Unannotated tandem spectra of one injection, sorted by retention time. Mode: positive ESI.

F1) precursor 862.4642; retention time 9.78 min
# mass/charge|I(rel) [%]
166.0862|18.1
169.1340|24.0
197.1271|20.6
209.0921|12.3
263.1396|100.0
326.1761|43.6
348.0681|20.4
372.1536|43.8
392.1903|9.9
443.2225|12.9
444.2287|10.2
471.2192|22.7
472.2232|11.5
600.2612|24.0

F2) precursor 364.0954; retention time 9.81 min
# mass/charge|I(rel) [%]
135.0308|11.5
152.0571|100.0
153.0420|14.0
164.9944|9.9

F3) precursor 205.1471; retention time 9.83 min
# mass/charge|I(rel) [%]
115.0572|7.3
117.0592|17.1
118.0649|45.4
119.0672|14.8
120.0801|6.5
130.0657|100.0
132.0810|31.8
134.0260|7.4
142.0649|25.4
143.0766|10.9
144.0780|10.6
146.0589|11.8
158.1131|7.1
170.0591|33.1

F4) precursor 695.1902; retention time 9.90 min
# mass/charge|I(rel) [%]
128.0758|4.2
136.0623|39.7
137.0661|6.3
147.0719|4.3
152.0491|4.5
183.1494|4.9
254.0879|13.5
348.0710|100.0
349.0728|17.0
368.1964|4.1
381.2030|4.4
383.1657|4.1
515.2702|4.2

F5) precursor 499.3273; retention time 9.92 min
# mass/charge|I(rel) [%]
120.0825|39.6
173.1277|98.6
201.1254|43.2
207.0471|37.8
211.0751|48.2
211.1094|65.1
212.1047|44.3
229.1561|44.6
241.0828|57.2
247.1118|53.6
279.1355|50.4
299.1016|100.0
309.1214|65.5
324.1959|39.6

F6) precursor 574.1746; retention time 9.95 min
# mass/charge|I(rel) [%]
97.0275|13.1
98.9868|6.2
136.0624|100.0
197.1303|7.0
207.1473|6.5
227.0683|18.2
235.0043|6.5
248.0878|5.5
303.1664|9.5
313.2678|6.3
329.1474|8.3
348.0670|9.6
405.1658|5.8
572.0428|7.9

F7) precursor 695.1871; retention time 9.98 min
# mass/charge|I(rel) [%]
136.0615|38.9
137.0607|6.5
152.0551|14.5
159.0870|8.8
164.9932|4.6
197.1275|5.3
348.0698|100.0
349.0737|11.0
351.0575|5.1
693.3643|4.7

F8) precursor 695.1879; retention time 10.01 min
# mass/charge|I(rel) [%]
136.0616|43.7
137.0652|4.4
348.0723|100.0
349.0731|11.8
649.2707|4.2

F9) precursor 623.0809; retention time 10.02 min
# mass/charge|I(rel) [%]
269.9400|6.6
331.9534|14.9
351.9608|10.0
353.9542|8.2
393.9695|25.9
413.9781|11.6
415.9727|12.8
455.9893|19.5
457.9841|8.1
475.9948|22.2
477.9890|37.9
540.0063|100.0
541.0049|13.3
558.0159|30.7

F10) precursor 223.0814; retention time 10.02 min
# mass/charge|I(rel) [%]
118.9947|6.1
119.9285|5.4
120.0811|100.0
135.0448|12.2
139.1106|5.3
173.0913|7.2
175.0518|7.2
182.1089|6.3
190.9569|5.5
191.0018|8.6
192.0010|12.7
207.0318|17.8
209.0103|26.4
210.0095|6.3

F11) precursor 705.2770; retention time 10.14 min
# mass/charge|I(rel) [%]
136.0630|58.3
139.0452|4.9
164.9969|8.0
348.0712|100.0
349.0739|13.0
355.1878|4.1
380.1472|8.9

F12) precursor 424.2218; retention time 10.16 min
# mass/charge|I(rel) [%]
102.0525|9.6
120.0805|100.0
121.0842|12.7
126.0482|7.4
130.0899|14.0
166.0840|23.6
186.0894|12.3
187.1075|10.1
203.1145|10.3
221.1706|7.6
231.1136|19.0
260.1725|8.1
333.1357|33.0
362.1485|9.7

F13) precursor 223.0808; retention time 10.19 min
# mass/charge|I(rel) [%]
119.0503|17.7
130.0651|17.9
135.0833|16.1
137.0685|15.0
149.0197|15.9
157.0713|19.9
163.0867|14.6
191.0011|18.7
191.9937|17.9
194.9927|19.5
207.0307|48.8
209.0126|100.0
219.9362|13.8

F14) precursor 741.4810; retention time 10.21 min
# mass/charge|I(rel) [%]
136.0613|7.9
152.0588|7.8
174.0408|9.0
255.1125|33.9
266.1176|5.4
283.1078|65.0
284.1131|8.8
302.1544|5.2
348.0713|11.7
380.1577|100.0
381.1548|13.3
446.2216|5.8
465.2564|8.0
493.2555|20.9

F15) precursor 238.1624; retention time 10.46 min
# mass/charge|I(rel) [%]
107.0472|4.6
109.0678|14.7
110.1026|4.5
119.0873|4.3
132.0379|4.4
135.1389|4.9
136.1105|11.7
148.0741|9.7
149.0816|7.4
151.1266|4.6
178.1241|100.0
179.1265|17.2
192.0389|10.4
220.0176|4.6

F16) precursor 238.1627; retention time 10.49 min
# mass/charge|I(rel) [%]
107.0491|5.6
111.0443|5.6
121.0884|6.0
136.1102|10.7
137.0578|5.7
148.0764|11.5
162.0929|6.1
178.1222|100.0
179.1283|23.2
190.9217|5.5
192.0316|9.1
198.1195|6.0
220.0161|15.1
222.0851|5.8

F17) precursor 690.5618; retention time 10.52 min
# mass/charge|I(rel) [%]
95.0845|20.4
96.0909|9.1
136.0644|10.7
152.0574|14.1
228.1071|9.4
237.2200|19.0
254.0902|10.0
280.2654|12.3
282.2811|9.9
347.0272|11.1
348.0677|10.6
549.4885|100.0
550.4896|70.9
551.4926|13.3

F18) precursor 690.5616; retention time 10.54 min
# mass/charge|I(rel) [%]
136.0623|19.4
237.2237|12.0
239.2389|11.2
254.0935|6.7
282.2671|7.5
322.0542|6.6
348.0698|19.8
391.2441|8.4
457.1505|6.9
516.8323|6.7
549.4891|100.0
550.4856|37.7
551.5044|15.6
688.1911|6.4

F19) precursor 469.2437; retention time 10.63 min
# mass/charge|I(rel) [%]
152.8804|50.5
156.0747|56.9
213.1080|50.0
223.1270|46.0
236.0871|54.5
242.1085|47.0
251.0004|52.0
270.1077|46.5
273.0426|51.0
277.1723|100.0
314.1499|53.0
335.0634|55.0
351.2450|51.0
379.1946|46.5

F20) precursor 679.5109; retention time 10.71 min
# mass/charge|I(rel) [%]
116.9029|34.8
124.9436|37.6
132.0971|37.0
140.0735|34.8
179.0608|33.9
210.0496|33.9
270.1707|35.7
275.1883|38.5
294.9482|32.7
344.1673|35.7
348.0714|100.0
365.1522|40.6
367.2535|50.6
677.4562|32.1

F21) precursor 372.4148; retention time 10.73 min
# mass/charge|I(rel) [%]
95.0877|8.3
97.0626|7.6
127.0716|7.1
169.0406|6.8
192.0328|11.0
202.0068|6.5
204.9906|7.1
261.0599|6.5
310.1107|7.7
324.0089|7.0
324.3649|29.8
337.3526|7.0
354.3731|100.0
355.3735|37.8

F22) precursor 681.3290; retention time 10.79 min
# mass/charge|I(rel) [%]
137.0572|30.1
221.1205|25.0
244.1276|23.7
337.2390|54.4
351.2171|25.2
355.1247|25.8
367.1828|23.5
384.2106|27.8
591.2751|100.0
592.2968|41.7
593.2880|23.7
636.2689|27.4
678.4630|39.4
679.4438|94.7

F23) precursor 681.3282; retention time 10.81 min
# mass/charge|I(rel) [%]
157.0961|20.5
187.1041|22.3
251.1225|23.9
257.0674|26.3
312.1682|20.6
367.2140|27.2
384.1528|21.0
419.2055|22.4
589.2910|25.6
591.2814|100.0
592.2766|43.9
635.2667|56.2
636.2635|20.6
679.4565|58.9

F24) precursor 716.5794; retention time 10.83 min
# mass/charge|I(rel) [%]
95.0841|6.2
123.1184|7.2
140.9593|7.4
223.1013|6.9
234.9968|8.4
265.2441|12.9
311.2607|8.2
339.2872|8.5
406.2646|5.5
575.4998|100.0
576.5049|22.4
577.5064|18.1
713.2819|5.7
713.3479|6.8

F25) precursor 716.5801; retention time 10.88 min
# mass/charge|I(rel) [%]
97.1024|10.4
109.0991|9.4
135.0752|8.4
149.1344|9.7
280.2650|7.3
338.3883|10.8
368.3878|57.4
369.3995|31.4
386.3976|62.6
387.4005|28.8
410.3192|7.2
575.5053|100.0
576.5044|63.0
577.5204|12.7

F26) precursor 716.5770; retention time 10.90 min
# mass/charge|I(rel) [%]
95.0851|8.6
97.1016|8.7
135.1139|8.0
237.2166|8.2
311.2570|7.0
325.2747|11.3
368.3875|70.9
369.3897|12.6
386.4022|99.7
387.4037|25.6
575.5045|100.0
576.5087|40.7
577.5139|23.6
578.5195|7.9

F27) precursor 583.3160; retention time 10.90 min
# mass/charge|I(rel) [%]
115.0787|64.9
129.1000|76.6
140.9559|67.5
181.0935|60.4
183.1467|61.0
195.1371|61.0
211.1191|63.6
245.0818|87.7
253.1426|75.9
348.0703|67.5
354.2179|64.9
485.1201|66.9
537.2563|72.1
558.0153|100.0

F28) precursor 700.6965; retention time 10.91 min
# mass/charge|I(rel) [%]
95.0840|4.3
103.1232|4.5
228.1606|4.6
350.3821|10.5
368.3892|100.0
369.3913|24.6
381.1733|4.5
386.3973|89.6
387.3979|23.9
388.4126|5.6
392.3206|4.1

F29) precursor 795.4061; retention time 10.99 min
# mass/charge|I(rel) [%]
136.0720|65.3
140.9577|63.2
203.0264|53.4
268.1105|68.9
271.2509|58.0
283.0131|57.5
287.1486|66.3
370.0522|72.0
386.4043|53.4
440.1825|54.9
450.1858|59.6
705.3617|100.0
706.3491|95.3
793.3790|60.6

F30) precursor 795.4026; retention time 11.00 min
# mass/charge|I(rel) [%]
209.1228|46.4
361.2400|44.0
402.2482|44.7
421.3153|49.2
441.8274|40.7
488.2961|42.3
568.2822|41.1
578.5872|49.6
659.3334|51.6
674.1811|56.4
705.3528|93.6
706.3453|73.8
749.3324|100.0
781.2443|46.8

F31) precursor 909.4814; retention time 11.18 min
# mass/charge|I(rel) [%]
107.9447|73.0
135.1222|73.8
315.0991|66.7
321.2478|83.7
379.1289|92.2
389.1645|100.0
412.2068|71.6
440.0629|68.1
447.2081|66.7
458.0039|70.9
484.8251|78.0
496.1935|68.8
820.4321|73.8
907.3458|78.0

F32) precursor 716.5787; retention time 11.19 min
# mass/charge|I(rel) [%]
97.1002|4.1
109.1023|8.0
111.1150|4.6
120.9649|4.1
149.1350|4.0
237.2354|5.2
265.2497|5.2
280.2641|8.4
311.2596|6.3
339.2989|4.9
575.5042|100.0
576.5052|51.5
577.5087|10.2

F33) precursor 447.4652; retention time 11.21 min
# mass/charge|I(rel) [%]
138.1299|4.3
139.0832|4.4
149.1074|58.8
150.1063|7.6
175.0842|5.1
181.0816|4.5
185.0542|4.9
222.1507|4.9
275.0555|4.5
403.1815|5.7
429.4230|100.0
429.4803|5.9
430.4257|45.0
431.4129|6.3

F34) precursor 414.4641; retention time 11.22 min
# mass/charge|I(rel) [%]
112.1131|7.7
158.1143|7.8
225.1628|6.0
227.1420|9.6
257.1504|8.5
271.1680|13.2
352.3987|8.8
366.4108|39.2
367.4077|12.0
378.2788|4.7
378.4092|20.6
381.2810|10.2
396.4177|100.0
397.4185|21.5

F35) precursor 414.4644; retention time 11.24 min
# mass/charge|I(rel) [%]
109.1048|6.0
167.1173|7.8
271.1647|8.4
336.2387|6.5
352.3933|6.5
366.4099|24.0
367.4117|8.2
378.4095|12.5
379.4203|7.6
381.2845|7.7
396.4208|100.0
397.4238|40.1
398.4217|7.9
412.0936|7.9

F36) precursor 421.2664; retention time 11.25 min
# mass/charge|I(rel) [%]
105.0709|18.5
146.9816|45.3
150.0565|21.2
165.0916|21.6
169.0984|25.5
183.0810|17.4
203.0402|19.2
221.0564|57.9
222.0698|19.1
225.1662|21.4
281.1813|23.7
321.1430|100.0
381.2908|18.7
419.2100|21.9

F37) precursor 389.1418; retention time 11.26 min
# mass/charge|I(rel) [%]
146.0966|7.7
167.0561|12.2
207.0299|12.0
223.0604|49.4
225.0427|100.0
226.0444|16.2
227.0274|18.3
227.0386|16.7
281.0583|8.2
299.0589|39.6
300.0691|19.2
338.3799|8.0
341.1046|7.5
368.3864|17.2

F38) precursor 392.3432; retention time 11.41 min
# mass/charge|I(rel) [%]
120.0486|15.8
123.0860|16.8
189.0992|17.8
225.0992|16.8
237.1879|18.0
250.1804|100.0
251.1790|35.2
264.1963|23.1
267.1202|17.0
269.1540|16.6
282.8430|28.3
295.2092|18.4
315.1918|17.2
390.3016|59.5

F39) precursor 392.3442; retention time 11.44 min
# mass/charge|I(rel) [%]
113.1143|17.1
120.0830|44.1
141.1403|16.6
215.0523|18.7
225.0682|19.1
236.1622|67.7
250.1802|100.0
263.1168|23.1
264.1901|34.6
268.1334|19.8
279.1548|16.6
365.2021|17.6
390.0745|21.4
390.2948|44.8

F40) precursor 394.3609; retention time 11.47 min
# mass/charge|I(rel) [%]
95.0868|5.0
111.1081|5.4
120.0837|10.3
125.0963|5.1
139.0567|5.3
176.0422|7.6
179.0681|5.6
225.0255|5.3
234.1535|5.2
236.1646|12.7
250.1771|18.3
336.2309|11.9
350.2098|7.0
392.3122|100.0

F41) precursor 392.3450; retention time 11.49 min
# mass/charge|I(rel) [%]
109.1053|44.6
120.0822|32.8
121.0975|24.9
123.0846|25.4
167.0793|28.2
196.0922|25.4
236.1571|42.5
245.2304|24.3
250.1817|100.0
264.1951|46.4
283.1850|27.5
298.1210|31.2
350.2060|27.3
390.3066|27.7

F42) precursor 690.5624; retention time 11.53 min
# mass/charge|I(rel) [%]
109.1022|5.2
123.1163|4.4
237.2227|7.2
239.2376|4.4
280.2606|4.7
311.2613|5.0
313.2776|5.4
392.3120|15.0
549.4870|100.0
550.4926|40.5
551.4955|7.7

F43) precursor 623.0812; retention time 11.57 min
# mass/charge|I(rel) [%]
289.9419|6.8
291.9397|6.6
331.9557|11.2
351.9627|9.0
393.9702|23.9
413.9745|15.7
415.9715|12.7
455.9868|21.6
457.9846|7.3
475.9953|23.3
477.9913|40.0
540.0060|100.0
541.0096|12.1
558.0171|39.0

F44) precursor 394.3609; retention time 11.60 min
# mass/charge|I(rel) [%]
236.1406|4.0
250.1784|6.8
291.1758|5.3
392.3136|100.0

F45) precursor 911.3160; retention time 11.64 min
# mass/charge|I(rel) [%]
103.0724|13.1
147.1003|4.2
165.0643|4.7
394.3249|17.6
423.2913|4.1
525.2613|4.6
554.0119|100.0
555.0103|14.3
556.0002|5.7
571.2199|4.2
624.3412|4.6
874.2904|5.4
909.4012|8.1

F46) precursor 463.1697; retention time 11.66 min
# mass/charge|I(rel) [%]
209.0120|7.7
209.1279|11.4
223.0639|32.0
224.0667|12.6
225.0440|100.0
226.0431|14.4
226.1570|11.1
227.0277|26.8
281.0537|18.6
285.0106|10.8
299.0640|93.3
300.0649|19.0
301.0502|12.8
355.0710|9.0

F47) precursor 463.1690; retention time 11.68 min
# mass/charge|I(rel) [%]
167.0534|10.8
209.1298|100.0
211.0272|31.0
223.0656|43.2
225.0435|62.1
226.1547|55.9
227.0251|12.2
227.0487|10.4
280.1582|11.3
281.0488|17.1
285.0128|10.8
299.0661|47.0
300.0645|27.1
355.0798|10.7

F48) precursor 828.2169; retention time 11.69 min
# mass/charge|I(rel) [%]
185.0779|66.3
202.0856|38.9
213.1072|41.2
219.0555|41.6
229.1051|44.9
241.1476|37.8
245.1521|37.1
273.1296|40.4
330.1923|100.0
362.1186|43.8
471.3410|40.8
538.1544|37.1
825.3800|45.7
826.3747|45.3

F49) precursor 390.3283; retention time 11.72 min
# mass/charge|I(rel) [%]
98.0822|93.3
120.0723|66.9
120.9946|86.0
133.0692|88.4
139.9386|68.6
149.0546|81.0
155.1120|79.3
241.1985|77.7
250.1763|100.0
263.0933|81.8
306.0913|71.0
311.1273|62.8
314.1015|67.7
349.2097|63.6

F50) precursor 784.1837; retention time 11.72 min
# mass/charge|I(rel) [%]
123.0424|42.1
214.1152|56.6
226.0435|31.8
227.1294|43.5
229.1076|40.4
271.2692|36.5
277.9970|36.5
284.1460|36.2
286.1622|100.0
359.1171|32.3
377.1649|30.9
390.2985|95.3
471.3508|38.7
488.2665|31.8

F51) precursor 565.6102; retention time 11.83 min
# mass/charge|I(rel) [%]
281.2994|20.2
282.2805|100.0
283.2844|14.3
299.3015|22.7
300.3108|4.6
309.3216|15.7
310.3091|81.7
311.3115|26.6
312.3334|4.3
327.3398|15.0
328.3516|5.9
562.3944|4.9
563.2730|6.2
563.3579|7.0

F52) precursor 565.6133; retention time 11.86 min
# mass/charge|I(rel) [%]
261.1432|12.0
281.2942|22.0
282.2797|100.0
283.2818|34.5
299.3048|27.5
300.3078|7.9
309.3289|22.3
310.3111|99.8
311.3146|22.0
312.3181|5.8
327.3362|27.9
504.2440|4.5
562.4022|6.4
563.2757|6.6

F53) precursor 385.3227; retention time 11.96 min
# mass/charge|I(rel) [%]
95.0884|54.5
97.0674|74.8
109.0648|44.6
109.0997|55.4
144.0443|56.8
221.1445|50.0
233.0160|47.8
279.1766|45.1
291.0288|56.3
293.1919|45.1
325.1648|61.7
337.2210|48.7
368.3795|100.0
383.2734|46.0

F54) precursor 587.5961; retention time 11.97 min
# mass/charge|I(rel) [%]
121.0678|70.3
139.1108|100.0
165.0059|47.6
190.1567|53.8
197.1012|56.1
287.1642|46.7
304.0804|79.3
325.0588|50.5
329.1105|51.4
488.2449|53.8
554.8746|56.6
557.9999|66.5
584.3903|56.1
585.4276|48.1

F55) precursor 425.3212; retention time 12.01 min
# mass/charge|I(rel) [%]
95.0876|46.3
97.0634|55.0
123.1178|81.8
147.1098|82.2
153.0097|58.6
169.1044|48.2
172.1373|55.9
281.0934|46.8
298.1638|57.3
319.2992|49.5
321.0808|47.3
382.2353|100.0
410.2231|54.1
423.1382|55.9

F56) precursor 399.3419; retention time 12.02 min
# mass/charge|I(rel) [%]
121.1013|28.6
145.0940|22.9
163.0756|26.3
179.0919|39.6
208.0930|22.9
217.1454|23.3
243.1489|24.3
253.0265|22.9
291.1714|47.1
336.2227|100.0
343.2213|26.1
355.1960|27.5
380.2730|22.7
397.2810|24.5

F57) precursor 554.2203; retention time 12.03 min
# mass/charge|I(rel) [%]
223.0632|78.0
224.0631|16.1
225.0426|71.7
226.0445|16.6
266.9999|20.7
281.0517|14.3
285.0109|49.9
299.0619|100.0
300.0627|23.0
301.0606|13.8
303.0215|20.5
355.0698|93.8
356.0719|34.3
371.1036|13.4

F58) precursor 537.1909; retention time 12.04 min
# mass/charge|I(rel) [%]
223.0609|19.8
225.0428|19.0
281.2917|24.4
282.2816|100.0
283.2843|21.4
285.0085|19.7
286.0107|14.5
299.0601|32.2
299.3035|23.6
300.0608|12.4
300.3078|13.5
303.0257|13.1
355.0718|37.1
356.0718|17.8

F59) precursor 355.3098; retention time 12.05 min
# mass/charge|I(rel) [%]
95.0819|26.6
107.0868|40.8
127.0591|24.1
147.1108|27.4
161.0992|45.5
173.1113|48.0
175.0844|100.0
176.0912|39.5
208.2017|24.4
235.0976|24.4
252.2720|27.4
285.0114|28.2
310.1379|34.5
319.2779|35.1

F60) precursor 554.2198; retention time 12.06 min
# mass/charge|I(rel) [%]
223.0649|91.1
224.0631|17.1
225.0439|74.1
226.0462|14.0
266.9980|16.3
281.0520|20.3
285.0107|53.9
286.0118|13.6
299.0623|83.4
300.0628|27.4
301.0617|12.3
355.0697|100.0
356.0712|38.7
357.0692|19.9

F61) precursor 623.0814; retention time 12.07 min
# mass/charge|I(rel) [%]
289.9406|6.8
290.9262|7.5
331.9513|13.9
393.9717|27.6
413.9761|15.4
415.9742|15.9
455.9895|13.5
457.9816|9.7
475.9936|18.0
477.9914|37.7
540.0072|100.0
541.0042|17.4
558.0192|28.5
620.4489|7.7

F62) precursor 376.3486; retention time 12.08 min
# mass/charge|I(rel) [%]
143.0270|18.0
200.0916|16.7
202.1085|17.6
211.0853|20.5
211.1064|17.8
212.0894|36.8
229.0969|16.5
250.1449|16.9
263.1350|16.3
302.1936|17.1
303.1406|25.3
332.1950|19.7
374.2206|16.5
374.2994|100.0

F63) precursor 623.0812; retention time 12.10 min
# mass/charge|I(rel) [%]
329.9535|6.4
331.9579|9.9
351.9626|9.0
393.9725|22.2
413.9773|18.5
415.9719|13.7
455.9845|29.0
457.9796|9.9
475.9957|21.8
477.9909|31.8
540.0073|100.0
541.0092|19.5
558.0168|31.9
620.4408|7.9

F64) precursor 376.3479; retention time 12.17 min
# mass/charge|I(rel) [%]
156.1419|7.1
165.0580|4.0
189.8624|4.1
211.0860|15.8
286.1052|4.5
374.3027|100.0

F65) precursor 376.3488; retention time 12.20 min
# mass/charge|I(rel) [%]
211.0844|9.4
374.3016|100.0

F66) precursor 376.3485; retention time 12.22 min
# mass/charge|I(rel) [%]
211.0839|7.9
374.3040|100.0

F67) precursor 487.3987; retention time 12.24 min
# mass/charge|I(rel) [%]
172.1091|42.8
175.0923|41.9
177.1155|51.3
181.0937|41.4
188.0681|46.8
213.0316|56.7
255.0199|45.5
271.1281|50.4
285.2293|48.6
343.0378|64.4
444.3388|59.5
444.3597|59.9
450.3495|100.0
485.2894|41.4

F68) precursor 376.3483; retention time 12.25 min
# mass/charge|I(rel) [%]
211.0887|9.0
212.0950|4.3
374.3025|100.0

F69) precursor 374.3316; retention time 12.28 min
# mass/charge|I(rel) [%]
144.0780|16.7
156.1020|17.0
167.0975|20.7
177.0495|19.0
210.0659|20.2
211.0850|100.0
212.0901|18.6
213.1218|16.5
271.2037|15.0
273.0590|17.2
279.1758|15.0
308.0374|15.5
317.1883|26.4
336.1255|17.0

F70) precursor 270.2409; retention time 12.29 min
# mass/charge|I(rel) [%]
100.0746|7.1
108.0867|6.7
140.1070|16.8
150.0941|8.5
167.1194|13.2
168.1001|52.2
169.0860|8.9
186.1121|9.2
197.1353|12.5
207.1496|25.4
225.1595|100.0
226.1443|17.1
226.1656|12.3
227.1527|9.7

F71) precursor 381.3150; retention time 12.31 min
# mass/charge|I(rel) [%]
126.0891|22.0
180.1008|28.9
182.1232|15.9
206.1237|15.1
225.1600|27.7
234.1115|34.4
235.1176|19.9
236.1225|20.1
263.1471|13.1
279.1675|21.5
291.1722|100.0
292.1818|16.9
336.2334|82.9
337.2326|26.8

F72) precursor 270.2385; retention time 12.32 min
# mass/charge|I(rel) [%]
140.1104|7.9
167.1166|21.5
168.1003|24.0
169.0858|9.3
169.1128|7.5
179.1260|7.8
207.1541|10.6
210.1064|8.5
212.1255|8.0
224.1269|7.2
225.1583|100.0
226.1432|14.9
226.1626|12.3
230.1458|8.2

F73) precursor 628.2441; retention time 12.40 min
# mass/charge|I(rel) [%]
223.0639|62.6
225.0446|44.2
281.0518|11.3
285.0121|37.4
299.0621|51.8
300.0645|11.6
301.0561|12.1
303.0209|13.3
355.0693|100.0
356.0692|41.6
357.0659|20.4
359.0310|24.5
371.1034|15.3
429.0857|10.4

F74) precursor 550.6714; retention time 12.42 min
# mass/charge|I(rel) [%]
103.1237|18.8
227.0758|14.9
259.1628|17.1
279.9494|46.5
281.9356|15.1
282.2817|14.9
283.9433|16.6
296.2591|14.9
298.3485|100.0
343.2266|16.1
376.3171|17.1
491.3400|14.0
546.3954|15.4
547.3864|13.9

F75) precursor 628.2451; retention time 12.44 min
# mass/charge|I(rel) [%]
167.0554|13.5
223.0651|55.0
224.0636|12.0
225.0453|39.0
281.0525|16.3
285.0093|44.3
299.0642|66.2
300.0638|16.3
303.0197|15.4
355.0724|100.0
356.0729|36.4
357.0720|17.6
359.0309|34.0
371.1035|15.1

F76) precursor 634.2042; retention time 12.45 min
# mass/charge|I(rel) [%]
169.0552|29.5
224.0672|50.1
225.0634|27.6
226.0435|24.9
287.0088|31.7
300.0674|42.3
301.0629|46.9
302.0605|26.6
356.0728|60.2
357.0699|100.0
358.0685|83.0
359.0544|30.3
361.0302|26.2
362.0372|29.9

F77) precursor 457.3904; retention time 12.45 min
# mass/charge|I(rel) [%]
111.0759|45.8
167.1064|27.9
197.0556|29.6
211.0865|34.3
233.0349|28.6
242.1294|27.3
248.1716|29.3
311.1498|35.0
312.1976|27.3
353.1651|25.9
399.3002|100.0
400.3176|27.9
439.2537|33.0
455.3242|33.0

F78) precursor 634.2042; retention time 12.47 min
# mass/charge|I(rel) [%]
223.0709|52.2
225.0533|100.0
226.0468|81.3
228.0389|43.6
285.0136|54.4
299.0691|52.2
300.0587|47.4
301.0574|49.1
355.0750|50.2
356.0835|90.8
357.0601|83.3
358.0627|56.1
361.0388|80.2
373.1046|44.1

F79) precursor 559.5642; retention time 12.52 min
# mass/charge|I(rel) [%]
103.0402|66.5
122.0565|60.9
123.0409|100.0
125.0631|55.7
151.1537|75.8
190.0470|64.4
237.1119|77.4
263.1701|51.0
313.9064|50.5
319.1776|52.1
327.0872|58.8
421.1829|58.8
475.2456|51.0
502.9268|50.5

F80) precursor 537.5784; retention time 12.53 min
# mass/charge|I(rel) [%]
139.1070|6.2
146.0890|5.2
147.0011|8.5
253.1733|5.1
254.2555|7.8
277.1574|6.0
281.2929|27.1
282.2804|100.0
283.2830|41.8
285.0449|6.1
299.3040|30.7
333.0094|5.4
406.1920|6.0
486.2985|6.5

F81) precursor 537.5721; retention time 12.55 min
# mass/charge|I(rel) [%]
133.0898|9.8
183.0912|5.7
262.2631|6.2
264.0824|5.4
281.2836|15.2
282.2370|12.7
282.2838|100.0
283.2336|6.5
283.2831|29.5
284.3004|5.7
287.9673|6.1
299.3013|13.4
299.3256|14.0
465.2606|6.8

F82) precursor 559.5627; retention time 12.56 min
# mass/charge|I(rel) [%]
123.1148|73.6
133.0870|68.7
181.1425|58.9
212.0983|61.9
224.1487|62.6
233.0812|61.4
253.1096|60.1
271.2004|100.0
299.2677|60.1
302.1205|67.5
341.0685|60.1
515.3388|71.8
557.3974|68.7
557.4496|66.9

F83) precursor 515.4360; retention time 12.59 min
# mass/charge|I(rel) [%]
117.0809|69.4
120.0782|80.6
123.0365|91.1
149.0232|67.9
190.0521|79.8
190.1267|75.3
196.0715|66.4
247.1411|86.6
274.1493|72.4
323.1377|100.0
324.9825|78.4
399.3131|82.1
513.1746|66.4
513.3572|91.8

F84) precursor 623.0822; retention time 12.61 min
# mass/charge|I(rel) [%]
289.9391|10.6
290.9276|14.2
309.9518|12.1
331.9539|16.7
351.9574|11.5
393.9711|32.1
413.9732|23.5
415.9741|19.8
455.9880|34.8
475.9928|30.6
477.9929|54.2
540.0040|100.0
541.0099|15.6
558.0135|51.8

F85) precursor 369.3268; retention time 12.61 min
# mass/charge|I(rel) [%]
97.0602|91.0
97.0997|84.7
123.0408|86.5
123.1165|89.2
135.0370|80.2
163.1278|92.8
171.0516|91.9
181.1502|90.1
192.1850|82.9
193.0975|97.3
259.0489|83.8
279.1813|100.0
325.2078|92.8
349.1231|98.2

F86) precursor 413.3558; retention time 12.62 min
# mass/charge|I(rel) [%]
181.0850|64.8
194.0903|83.1
237.1151|100.0
249.0092|62.7
253.1541|78.9
283.0878|62.7
297.1485|94.4
315.1975|61.3
347.3365|66.2
352.1967|76.8
353.1555|64.1
369.1975|63.4
372.1744|72.5
411.1937|58.5

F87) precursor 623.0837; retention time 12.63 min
# mass/charge|I(rel) [%]
289.9447|13.8
329.9562|8.1
331.9559|8.8
351.9590|8.2
393.9710|35.7
413.9760|15.8
415.9717|18.2
455.9889|21.4
475.9955|22.0
477.9886|38.3
478.9972|8.6
540.0074|100.0
541.0070|10.3
558.0172|32.4

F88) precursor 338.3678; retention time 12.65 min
# mass/charge|I(rel) [%]
103.0553|67.8
104.9920|63.8
114.0892|83.3
123.1265|57.5
150.1438|56.9
165.0549|81.6
167.1217|60.4
180.1836|94.2
195.1777|64.4
218.1134|73.0
248.1318|57.5
292.1540|100.0
293.1912|62.6
319.1404|66.1

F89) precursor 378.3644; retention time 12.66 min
# mass/charge|I(rel) [%]
105.0362|10.5
123.0436|10.1
126.0927|10.9
136.0830|10.7
137.0613|12.2
149.0583|13.3
206.1187|11.4
223.0969|11.9
232.0730|10.7
235.1184|10.8
279.1607|10.8
291.1728|88.0
336.2297|42.8
376.3167|100.0

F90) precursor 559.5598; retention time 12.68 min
# mass/charge|I(rel) [%]
129.1019|31.7
132.0957|31.0
137.0602|79.5
161.0832|33.3
162.1252|39.6
182.1230|32.7
217.0997|43.9
308.2994|100.0
325.3169|88.4
339.1254|33.3
355.1536|35.3
411.2096|36.6
557.4218|31.3
557.5128|39.6

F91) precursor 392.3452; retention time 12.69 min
# mass/charge|I(rel) [%]
109.1026|79.9
167.0313|59.1
203.1815|58.5
224.9727|54.7
226.1412|59.8
229.0560|64.2
237.1169|65.4
265.0723|50.3
284.1319|50.3
333.2012|80.5
357.1981|52.2
357.2931|51.6
389.2586|100.0
390.2655|71.0

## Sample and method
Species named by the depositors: Colostethus panamansis
MS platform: maXis
Setting: ventral skin
Extract: ethyl acetate
Medium: R2A broth
Study: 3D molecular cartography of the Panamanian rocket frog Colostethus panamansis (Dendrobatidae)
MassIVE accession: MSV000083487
